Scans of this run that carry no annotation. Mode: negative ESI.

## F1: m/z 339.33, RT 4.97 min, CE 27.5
abundant: 265.15 277.24 278.26 321.27
less abundant: 221.23 237.02 266.10 322.36
low abundance: 283.19

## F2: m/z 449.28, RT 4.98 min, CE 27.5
abundant: 385.15 386.25
less abundant: 242.91 404.37 431.25
low abundance: 355.33 405.33

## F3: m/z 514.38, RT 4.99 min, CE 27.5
abundant: 514.40
less abundant: 353.27 496.34
low abundance: 351.24 354.41 369.39 370.53 371.23 412.42 413.36 430.38 432.44 469.15 470.16 481.16 495.26 497.36 512.45

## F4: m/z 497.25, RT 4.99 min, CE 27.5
abundant: 417.23
less abundant: 171.95 172.95 418.30

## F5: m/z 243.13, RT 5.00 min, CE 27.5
abundant: 197.14
less abundant: 98.91 127.07 198.14 207.15 223.11 224.15 225.13 243.20

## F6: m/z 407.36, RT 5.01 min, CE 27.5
abundant: 343.25 345.31
less abundant: 251.26 289.25 325.24 327.37 344.25 346.30 353.20 371.24 389.26
low abundance: 354.22

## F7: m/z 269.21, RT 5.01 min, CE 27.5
abundant: 169.08 251.22
less abundant: 171.02 197.10 223.20 252.23

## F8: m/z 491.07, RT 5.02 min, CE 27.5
abundant: 429.22 473.16
less abundant: 446.19
low abundance: 447.39

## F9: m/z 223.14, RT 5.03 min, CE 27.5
abundant: 141.05
less abundant: 96.07 97.92 124.01 205.08
low abundance: 195.13 222.96

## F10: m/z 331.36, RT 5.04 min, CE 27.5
abundant: 313.24
less abundant: 314.34
low abundance: 331.25

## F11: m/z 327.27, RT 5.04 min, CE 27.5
abundant: 265.13 295.19
less abundant: 251.22 296.23 297.35 309.15

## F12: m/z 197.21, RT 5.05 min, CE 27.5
abundant: 197.12
less abundant: 179.12
low abundance: 83.00 99.09 135.16 136.98 139.05 152.12 153.10 154.02 155.11 165.02 167.11 169.10 180.19 181.05

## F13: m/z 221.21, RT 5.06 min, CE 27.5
abundant: 177.09
less abundant: 123.03 203.15

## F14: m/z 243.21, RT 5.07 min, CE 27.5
abundant: 197.12
less abundant: 141.06 198.19 207.12 223.28 225.15

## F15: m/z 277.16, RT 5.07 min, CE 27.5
abundant: 205.14 233.07

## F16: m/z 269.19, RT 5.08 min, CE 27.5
abundant: 141.06 156.97 225.22 251.19
less abundant: 127.08 139.02 155.08 223.19 226.21 252.26
low abundance: 140.42 269.32

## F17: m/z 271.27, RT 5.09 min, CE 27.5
abundant: 211.19 225.15 253.24
less abundant: 226.25 252.22 254.26
low abundance: 209.17 212.25 269.15

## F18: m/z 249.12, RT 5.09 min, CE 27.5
abundant: 205.20
less abundant: 206.14

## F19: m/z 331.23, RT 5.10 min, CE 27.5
abundant: 313.28
less abundant: 314.28
low abundance: 331.34

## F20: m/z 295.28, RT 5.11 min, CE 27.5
abundant: 185.04 277.21
less abundant: 183.15 278.18
low abundance: 186.04 188.93 235.25 251.25

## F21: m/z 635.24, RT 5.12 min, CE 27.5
abundant: 407.27
less abundant: 306.98 408.33 463.23 481.25 543.22
low abundance: 253.23 381.09

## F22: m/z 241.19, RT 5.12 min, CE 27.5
abundant: 141.05

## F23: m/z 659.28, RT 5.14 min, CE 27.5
abundant: 328.98 431.21 481.25 482.33 505.27
less abundant: 245.01 246.08 307.01 330.18 432.21 483.28 487.25 565.27 566.22 567.22

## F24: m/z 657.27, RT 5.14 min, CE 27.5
abundant: 245.07 329.00 481.34 565.23
less abundant: 253.24 403.13 482.33 566.38

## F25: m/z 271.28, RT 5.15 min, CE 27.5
abundant: 225.19 253.16
less abundant: 127.01 141.06 226.20 254.22

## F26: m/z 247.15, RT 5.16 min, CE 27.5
abundant: 203.19
less abundant: 149.09

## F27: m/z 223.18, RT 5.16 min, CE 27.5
abundant: 205.18
less abundant: 223.26

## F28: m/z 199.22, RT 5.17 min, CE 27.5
abundant: 199.09
low abundance: 181.23

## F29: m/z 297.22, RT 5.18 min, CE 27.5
abundant: 185.09 279.19
less abundant: 169.17 186.17 280.20

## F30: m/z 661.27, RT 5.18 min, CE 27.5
abundant: 433.23 507.27
less abundant: 245.07 306.99 434.28 489.25 569.30
low abundance: 508.27

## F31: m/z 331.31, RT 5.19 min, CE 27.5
abundant: 313.22
less abundant: 314.24
low abundance: 331.26

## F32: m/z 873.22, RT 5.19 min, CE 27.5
abundant: 726.71
less abundant: 752.72 811.65
low abundance: 741.79

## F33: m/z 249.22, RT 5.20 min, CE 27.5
abundant: 205.13
less abundant: 231.11
low abundance: 151.16

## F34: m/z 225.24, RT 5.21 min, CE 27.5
abundant: 225.17
low abundance: 181.00 207.28

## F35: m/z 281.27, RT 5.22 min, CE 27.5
abundant: 262.68 263.37 281.28
less abundant: 176.88 183.24 197.04 203.20 223.32 236.30 237.23 248.27 249.15 250.02 251.17 264.33 266.06
low abundance: 134.97 261.41

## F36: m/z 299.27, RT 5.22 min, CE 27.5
abundant: 182.99 184.01 253.22 254.28 281.23
less abundant: 167.21 169.06 185.00 234.26 280.55 282.24 299.29
low abundance: 283.13

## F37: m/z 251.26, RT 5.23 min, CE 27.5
abundant: 206.05
less abundant: 207.08 232.14 248.21

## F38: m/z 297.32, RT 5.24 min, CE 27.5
abundant: 182.99 183.98 253.24 297.12
less abundant: 138.97 155.08 185.03 198.03 233.15 254.31 279.22
low abundance: 197.18

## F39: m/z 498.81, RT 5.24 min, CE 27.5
abundant: 249.25 425.38 426.36 437.43
less abundant: 225.18 351.32 398.61 417.36 427.36 435.46 439.41 440.08 441.28 453.42 455.32 479.62 480.33 481.32

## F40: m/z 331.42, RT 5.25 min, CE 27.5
abundant: 313.29
less abundant: 314.30
low abundance: 331.23

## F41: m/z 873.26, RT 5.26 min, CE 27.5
abundant: 726.66 741.68
less abundant: 752.55 811.74
low abundance: 797.73

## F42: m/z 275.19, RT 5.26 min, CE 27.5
abundant: 231.20
less abundant: 177.14 257.25

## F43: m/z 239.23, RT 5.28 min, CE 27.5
abundant: 239.13
less abundant: 221.16
low abundance: 83.04 195.15 222.18 223.07

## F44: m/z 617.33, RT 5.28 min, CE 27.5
abundant: 241.00 257.19 301.25 315.02 437.23
less abundant: 223.00 302.31 316.12 333.14 438.26
low abundance: 258.25

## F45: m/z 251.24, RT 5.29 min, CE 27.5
abundant: 233.19
less abundant: 231.15 234.16 251.26

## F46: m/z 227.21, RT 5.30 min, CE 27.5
abundant: 227.21
low abundance: 209.25

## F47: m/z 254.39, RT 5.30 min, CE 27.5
abundant: 197.22 234.46 238.01 254.37
less abundant: 209.18 211.07 233.44 235.19 237.29 239.09
low abundance: 239.83

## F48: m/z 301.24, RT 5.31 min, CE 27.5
abundant: 257.35
low abundance: 203.23

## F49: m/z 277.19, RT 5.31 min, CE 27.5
abundant: 233.17 259.27
less abundant: 234.13
low abundance: 179.20

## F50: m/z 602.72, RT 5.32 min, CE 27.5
abundant: 257.26 277.22 301.20
less abundant: 278.36 302.24
low abundance: 557.67

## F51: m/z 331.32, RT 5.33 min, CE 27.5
abundant: 313.33 314.28
low abundance: 331.29

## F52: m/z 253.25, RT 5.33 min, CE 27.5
abundant: 253.25
less abundant: 235.30
low abundance: 233.17 236.26

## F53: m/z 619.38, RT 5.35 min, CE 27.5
abundant: 240.97 303.21 315.03 439.22
less abundant: 259.25 304.30 440.20
low abundance: 316.04

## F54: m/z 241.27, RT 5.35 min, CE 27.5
abundant: 241.18
less abundant: 223.18
low abundance: 224.04

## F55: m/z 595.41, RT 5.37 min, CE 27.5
abundant: 240.96 279.22 315.03 415.13
less abundant: 280.17 416.34

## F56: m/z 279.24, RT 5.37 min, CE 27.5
abundant: 261.21
less abundant: 262.29
low abundance: 279.19

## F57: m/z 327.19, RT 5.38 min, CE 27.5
abundant: 283.21
less abundant: 191.14

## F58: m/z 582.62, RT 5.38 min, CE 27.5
abundant: 279.14
less abundant: 280.16

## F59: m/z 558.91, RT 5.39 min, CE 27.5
abundant: 427.46
less abundant: 279.23 428.45

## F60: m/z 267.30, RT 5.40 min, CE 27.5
abundant: 249.21 267.21
less abundant: 250.27
low abundance: 97.01

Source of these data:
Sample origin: Rattus norvegicus
Instrument: Thermo Q Exactive Orbitrap
Preparation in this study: Brain hemisphere flash frozen in liquid nitrogen; reversed phase ACE Excel 2 C18-PFP column (100 x 2.1 mm, 2 um); Thermo Q Exactive Orbitrap, positive and negative modes.
This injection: material: brain tissue; method: negative mode, reversed phase C18-PFP; chromatography: Reversed phase; ACE Excel 2 C18-PFP (100 x 2.1mm, 2um)
Data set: Cocaine administration and withdrawal
